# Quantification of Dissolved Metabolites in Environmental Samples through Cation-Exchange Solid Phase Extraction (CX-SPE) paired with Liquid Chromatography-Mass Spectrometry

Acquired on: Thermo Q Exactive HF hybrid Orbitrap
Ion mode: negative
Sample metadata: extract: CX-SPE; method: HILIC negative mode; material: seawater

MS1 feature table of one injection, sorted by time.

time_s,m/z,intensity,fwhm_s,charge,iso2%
335,61.961,3.5e5,9,-,-
335,141.001,1.5e5,110,-,-
337,80.011,1.8e5,45,-,-
337,202.073,1.5e5,8,-,-
338,61.951,3.4e5,16,-,-
338,62.023,2.8e5,16,-,-
338,227.146,2.6e5,6,-,-
339,231.944,2.0e5,33,-,-
339,61.974,1.8e5,12,-,-
339,249.970,1.7e5,118,-,-
339,394.125,1.6e5,5,-,-
340,62.032,2.5e5,18,-,-
340,62.006,1.6e5,11,-,-
341,62.023,3.6e5,15,-,-
341,358.055,2.1e5,33,-,-
342,304.086,2.6e5,36,-,-
342,311.169,2.4e5,24,-,-
343,144.056,2.1e5,17,-,-
343,339.200,2.1e5,5,-,-
343,162.067,1.7e5,31,-,-
344,162.939,1.0e5,6,-,-
345,274.080,3.1e5,21,-,-
345,112.985,3.0e5,20,-,-
345,227.147,2.8e5,10,-,-
345,112.998,1.4e5,15,-,-
346,161.913,3.5e5,31,-,-
347,118.014,3.5e5,5,-,-
347,198.078,2.4e5,8,-,-
347,205.007,2.0e5,6,-,-
347,112.014,1.2e5,4,-,-
347,111.019,9.4e4,8,-,-
348,93.008,3.1e5,6,-,-
348,172.062,2.9e5,9,-,-
348,122.035,2.9e5,13,-,-
348,135.097,2.9e5,5,-,-
348,228.034,2.9e5,6,-,-
348,124.051,2.6e5,18,-,-
348,272.024,2.4e5,4,-,-
348,66.009,2.4e5,6,-,-
348,116.024,2.3e5,9,-,-
348,65.997,2.2e5,13,-,-
348,177.078,2.2e5,17,-,-
348,160.062,1.9e5,5,-,-
348,149.046,1.9e5,12,-,-
348,187.062,1.8e5,8,-,-
348,123.067,1.8e5,5,-,-
348,175.062,1.8e5,15,-,-
348,61.116,1.8e5,4,-,-
348,184.062,1.8e5,6,-,-
348,210.078,1.8e5,7,-,-
348,202.073,1.7e5,6,-,-
348,173.046,1.7e5,9,-,-
348,212.002,1.6e5,5,-,-
348,160.051,1.6e5,7,-,-
348,135.067,1.6e5,5,-,-
348,390.176,1.5e5,3,-,-
348,184.007,1.5e5,8,-,-
348,104.024,1.5e5,5,-,-
348,183.067,1.4e5,5,-,-
348,134.072,1.4e5,7,-,-
348,172.121,1.3e5,5,-,-
348,119.024,1.3e5,8,-,-
348,146.035,1.2e5,5,-,-
348,147.030,9.1e4,6,-,-
349,244.029,3.1e5,6,-,-
349,90.009,3.0e5,16,-,-
349,69.008,1.1e5,5,-,-
349,206.163,9.9e4,37,-,-
349,115.039,9.0e4,30,-,-
349,165.078,7.1e4,7,-,-
349,174.067,5.8e4,7,-,-
350,251.997,1.3e5,14,-,-
350,251.032,1.1e5,16,-,-
350,206.013,9.2e4,5,-,-
350,103.039,7.8e4,5,-,-
350,157.086,5.9e4,9,-,-
351,122.035,2.5e5,8,-,-
351,313.932,9.5e4,12,-,-
351,203.093,6.7e4,31,-,-
351,187.073,6.6e4,7,-,-
351,217.017,4.6e4,7,-,-
352,235.954,3.1e5,13,-,-
352,152.071,5.3e4,53,-,-
352,143.071,5.2e4,54,-,-
353,115.075,1.8e5,119,-,-
353,141.001,1.1e5,10,-,-
354,146.072,1.8e5,9,-,-
354,168.030,5.1e4,8,-,-
354,171.102,6.8e4,42,-,-
354,178.054,4.4e4,51,-,-
354,99.044,4.1e4,39,-,-
355,114.935,3.6e5,8,-,-
355,206.513,1.4e5,23,-,-
355,184.001,8.1e4,9,-,-
355,195.491,7.7e4,15,-,-
355,281.249,7.5e4,9,-,-
355,133.065,7.0e4,13,-,-
355,196.025,6.1e4,53,-,-
355,113.060,6.0e4,28,-,-
355,389.047,5.8e4,11,-,-
355,181.991,5.1e4,28,-,-
355,165.040,4.4e4,21,-,-
355,265.158,4.4e4,37,-,-
356,284.981,7.7e4,14,-,-
356,240.993,5.2e4,14,-,-
356,228.070,4.3e4,27,-,-
358,221.984,2.3e5,11,-,-
358,114.019,1.1e5,18,-,-
358,258.922,5.0e4,40,-,-
358,187.098,4.5e4,11,-,-
359,288.978,1.9e5,15,-,-
359,411.091,1.1e5,11,-,-
359,293.177,9.9e4,62,-,-
359,95.060,5.3e4,14,-,-
359,261.977,5.2e4,7,-,-
359,257.240,4.6e4,50,-,-
360,171.004,1.4e5,17,-,-
360,167.053,1.3e5,26,-,-
360,129.055,8.6e4,34,-,-
360,201.001,6.2e4,14,-,-
360,233.155,5.5e4,16,-,-
360,203.493,4.7e4,18,-,-
361,238.109,2.1e5,127,-,-
361,172.062,2.0e5,13,-,-
361,175.062,2.0e5,14,-,-
361,188.094,1.0e5,4,-,-
361,151.062,5.7e4,10,-,-
361,187.073,5.6e4,10,-,-
361,230.105,5.1e4,9,-,-
361,146.054,5.0e4,25,-,-
361,237.090,4.8e4,9,-,-
361,242.105,4.5e4,22,-,-
361,121.059,4.2e4,10,-,-
361,135.044,4.1e4,40,-,-
362,117.030,5.4e4,17,-,-
363,202.991,1.9e5,25,-,-
363,91.039,5.6e4,22,-,-
363,134.972,4.4e4,54,-,-
363,182.013,4.2e4,8,-,-
364,114.935,3.6e5,18,-,-
364,79.956,2.9e5,21,-,-
364,127.076,7.8e4,16,-,-
364,227.105,4.2e4,23,-,-
365,153.981,3.0e5,42,-,-
365,115.014,2.1e5,10,-,-
365,146.024,6.8e4,20,-,-
365,95.068,4.1e4,23,-,-
366,108.019,1.4e5,11,-,-
366,188.986,4.2e4,6,-,-
366,243.100,4.1e4,5,-,-
367,133.051,3.4e5,14,1,-
367,136.051,3.3e5,12,-,-
367,147.067,2.7e5,14,-,-
367,186.078,2.3e5,12,-,-
367,95.024,2.1e5,11,-,-
367,138.066,1.9e5,11,-,-
367,107.024,1.8e5,11,-,-
367,96.056,1.8e5,14,-,-
367,146.072,1.6e5,14,-,-
367,97.040,1.3e5,11,-,-
367,119.060,9.6e4,13,-,-
367,94.040,6.7e4,12,-,-
367,140.046,6.0e4,16,-,-
367,122.071,5.2e4,7,-,-
367,238.921,4.7e4,10,-,-
368,159.067,2.8e5,14,-,-
368,158.072,7.2e4,22,-,-
368,211.074,5.5e4,10,-,-
368,155.035,5.3e4,39,-,-
369,97.999,6.9e4,10,-,-
369,229.063,6.6e4,52,-,-
369,167.002,4.8e4,24,-,-
369,221.154,4.1e4,49,-,-
370,226.018,3.0e5,16,-,-
370,260.130,5.2e4,30,-,-
370,200.057,4.8e4,22,-,-
370,197.999,5.0e4,36,-,-
372,215.129,5.9e4,33,-,-
372,188.939,5.1e4,33,-,-
372,192.007,4.1e4,22,-,-
373,216.497,6.9e4,17,-,-
373,212.133,6.8e4,26,-,-
373,242.013,4.7e4,23,-,-
373,99.055,4.3e4,30,-,-
374,68.013,3.6e5,5,-,-
374,131.035,3.4e5,4,-,-
374,163.062,3.3e5,4,-,-
374,164.035,3.3e5,20,-,-
374,148.051,3.3e5,4,-,-
374,82.029,3.3e5,6,-,-
374,110.035,3.2e5,5,-,-
374,61.996,3.1e5,7,-,-
374,150.067,3.0e5,4,-,-
374,122.035,2.5e5,4,-,-
374,99.019,2.3e5,10,-,-
374,66.009,2.2e5,8,-,-
374,124.051,2.2e5,6,-,-
374,162.067,1.8e5,4,-,-
374,189.078,1.5e5,6,-,-
374,108.019,1.4e5,8,-,-
374,122.967,1.2e5,34,-,-
374,89.013,1.1e5,8,-,-
374,120.045,8.5e4,19,-,-
374,74.024,7.8e4,35,-,-
374,133.059,7.7e4,11,-,-
374,120.019,7.4e4,10,-,-
374,134.864,6.3e4,28,-,-
374,144.975,6.2e4,18,-,-
374,337.331,6.1e4,11,-,-
374,138.030,6.0e4,18,-,-
374,158.126,6.0e4,12,-,-
374,237.090,5.2e4,8,-,-
374,328.156,4.9e4,25,-,-
374,191.057,4.7e4,21,-,-
374,149.083,4.7e4,22,-,-
374,219.008,4.5e4,12,-,-
374,94.004,4.4e4,8,-,-
375,107.037,8.6e4,10,-,-
375,76.003,6.1e4,8,-,-
375,243.100,4.2e4,7,-,-
376,199.987,3.2e5,18,-,-
376,381.204,1.2e5,62,-,-
376,129.091,9.2e4,89,-,-
376,241.218,4.5e4,38,-,-
377,167.053,1.1e5,7,-,-
377,109.941,4.4e4,42,-,-
378,93.008,2.4e5,8,-,-
378,76.987,1.3e5,9,-,-
378,146.046,4.2e4,21,-,-
378,201.089,4.2e4,8,-,-
379,107.060,5.3e4,40,-,-
379,78.973,4.8e4,44,-,-
380,114.935,3.1e5,16,-,-
380,133.025,1.4e5,38,-,-
380,82.960,4.2e4,49,-,-
381,270.045,4.5e4,20,-,-
382,232.925,9.7e4,29,-,-
383,61.996,2.4e5,4,-,-
384,208.934,1.6e5,40,-,-
384,223.018,1.6e5,13,-,-
384,235.122,1.1e5,57,-,-
385,167.053,1.1e5,7,-,-
385,170.082,5.0e4,52,-,-
386,100.960,5.0e4,7,-,-
387,254.013,2.5e5,16,-,-
387,272.019,1.1e5,43,-,-
387,61.017,8.1e4,37,-,-
387,214.018,6.0e4,14,-,-
387,87.019,4.1e4,34,-,-
388,194.940,5.8e4,47,-,-
388,312.012,5.7e4,37,-,-
388,61.027,5.5e4,16,-,-
388,155.946,4.9e4,31,-,-
389,143.034,1.2e5,35,-,-
389,248.054,1.1e5,42,-,-
390,131.035,2.8e5,16,-,-
390,118.040,2.5e5,18,-,-
390,144.056,1.5e5,15,-,-
390,162.067,1.3e5,8,-,-
390,121.040,1.1e5,17,-,-
390,162.959,5.0e4,32,-,-
391,122.035,1.9e5,6,-,-
391,175.062,1.3e5,14,-,-
391,183.983,7.6e4,16,-,-
391,112.039,7.2e4,16,-,-
391,158.046,6.4e4,15,-,-
391,265.148,6.3e4,42,-,-
391,188.094,5.6e4,14,-,-
391,180.033,5.1e4,8,-,-
391,117.045,4.9e4,7,-,-
391,123.019,4.8e4,10,-,-
391,140.046,4.7e4,14,-,-
391,130.050,4.3e4,19,-,-
392,154.947,3.5e5,39,-,-
392,133.051,3.4e5,13,-,-
392,68.013,3.2e5,7,-,-
392,163.062,3.2e5,8,-,-
392,136.051,2.7e5,7,-,-
392,159.067,2.3e5,16,-,-
392,147.067,2.2e5,8,-,-
392,209.982,2.0e5,12,-,-
392,66.009,1.9e5,6,-,-
392,95.024,1.8e5,7,-,-
392,111.055,1.8e5,38,-,-
392,210.059,1.8e5,34,-,-
392,107.024,1.6e5,8,-,-
392,135.067,1.3e5,10,-,-
392,92.049,1.3e5,38,-,-
392,149.046,1.3e5,6,-,-
392,224.013,1.1e5,49,-,-
392,123.067,8.7e4,6,-,-
392,95.975,7.9e4,51,-,-
392,69.008,7.5e4,6,-,-
392,98.035,6.8e4,8,-,-
392,204.089,6.1e4,7,-,-
392,104.024,5.7e4,6,-,-
392,199.073,5.7e4,9,-,-
392,152.046,5.3e4,14,-,-
392,164.046,5.3e4,14,-,-
392,93.019,5.0e4,7,-,-
392,76.003,4.8e4,5,-,-
392,108.039,4.8e4,14,-,-
392,243.100,4.7e4,16,-,-
392,165.040,4.7e4,24,-,-
392,139.050,4.5e4,47,-,-
392,122.071,4.4e4,15,-,-
393,186.078,2.2e5,16,-,-
393,174.078,8.8e4,9,-,-
393,228.089,7.4e4,19,-,-
393,166.957,6.4e4,35,-,-
393,156.056,6.2e4,21,-,-
393,110.043,6.1e4,8,-,-
393,127.050,6.0e4,58,-,-
393,188.057,5.5e4,11,-,-
393,135.030,5.3e4,10,-,-
393,197.083,4.9e4,8,-,-
394,157.025,2.0e5,12,-,-
394,355.099,1.2e5,38,-,-
394,193.050,1.1e5,29,-,-
394,173.957,9.4e4,36,-,-
394,132.867,9.2e4,50,-,-
394,184.001,7.6e4,18,-,-
394,226.010,6.3e4,15,-,-
395,112.998,1.1e5,13,-,-
395,210.932,8.9e4,26,-,-
395,174.954,7.0e4,40,-,-
395,197.009,5.8e4,25,-,-
396,94.029,7.3e4,18,-,-
396,191.094,5.6e4,14,-,-
396,211.276,4.9e4,36,-,-
397,122.035,2.2e5,11,-,-
397,123.067,1.4e5,5,-,-
397,134.071,1.3e5,8,-,-
397,148.062,6.1e4,10,-,-
397,191.057,5.3e4,10,-,-
397,237.089,4.8e4,12,-,-
397,242.013,4.6e4,8,-,-
397,93.045,4.4e4,10,-,-
398,149.060,4.8e4,29,-,-
398,170.101,4.7e4,18,-,-
398,187.097,4.1e4,39,-,-
399,286.912,7.4e4,23,-,-
399,152.035,4.5e4,31,-,-
400,238.128,6.5e4,52,-,-
400,159.077,5.8e4,20,-,-
401,167.053,1.4e5,37,-,-
401,284.980,4.8e4,7,-,-
402,239.140,1.2e5,153,-,-
402,139.998,8.3e4,11,-,-
402,152.002,7.9e4,9,-,-
402,101.023,7.9e4,7,-,-
403,184.109,6.7e4,8,-,-
404,227.137,8.2e4,17,-,-
404,191.489,7.3e4,9,-,-
405,188.993,3.1e5,14,-,-
405,71.013,7.5e4,17,-,-
405,156.066,6.7e4,106,-,-
405,61.002,1.9e5,7,-,-
405,339.201,1.0e5,10,-,-
405,64.000,1.0e5,22,-,-
405,189.491,9.2e4,11,-,-
405,212.018,7.9e4,59,-,-
406,114.935,3.2e5,112,-,-
406,261.977,1.8e5,17,-,-
406,412.094,1.7e5,14,-,-
406,420.171,7.8e4,47,-,-
407,373.968,3.0e5,17,-,-
407,718.128,2.2e5,8,-,-
407,670.154,1.7e5,8,-,-
407,181.991,1.6e5,13,-,-
407,413.086,1.4e5,12,-,-
407,283.639,9.3e4,941,-,-
407,682.058,8.2e4,8,-,-
407,212.132,7.6e4,42,-,-
408,155.988,2.9e5,11,-,-
408,211.998,2.8e5,13,-,-
408,304.204,2.4e5,13,-,-
408,73.028,2.2e5,220,-,-
408,149.986,2.2e5,68,-,-
408,304.193,1.6e5,13,-,-
408,212.982,1.1e5,26,-,-
408,171.831,7.5e4,7,-,-
408,96.969,6.9e4,26,-,-
409,118.029,3.4e5,11,-,-
409,199.271,2.8e5,7,-,-
409,200.737,2.7e5,7,-,-
409,389.047,2.3e5,17,-,-
409,191.009,1.9e5,18,-,-
409,283.985,1.5e5,14,-,-
409,167.836,1.5e5,8,-,-
409,61.027,1.4e5,21,-,-
409,61.017,1.1e5,10,-,-
409,239.995,9.0e4,9,-,-
409,148.112,6.5e4,35,-,-
410,61.116,3.3e5,14,-,-
410,156.996,2.1e5,13,-,-
410,134.894,2.0e5,9,-,-
410,116.928,1.8e5,186,-,-
410,169.833,1.7e5,9,-,-
410,227.133,1.3e5,15,-,-
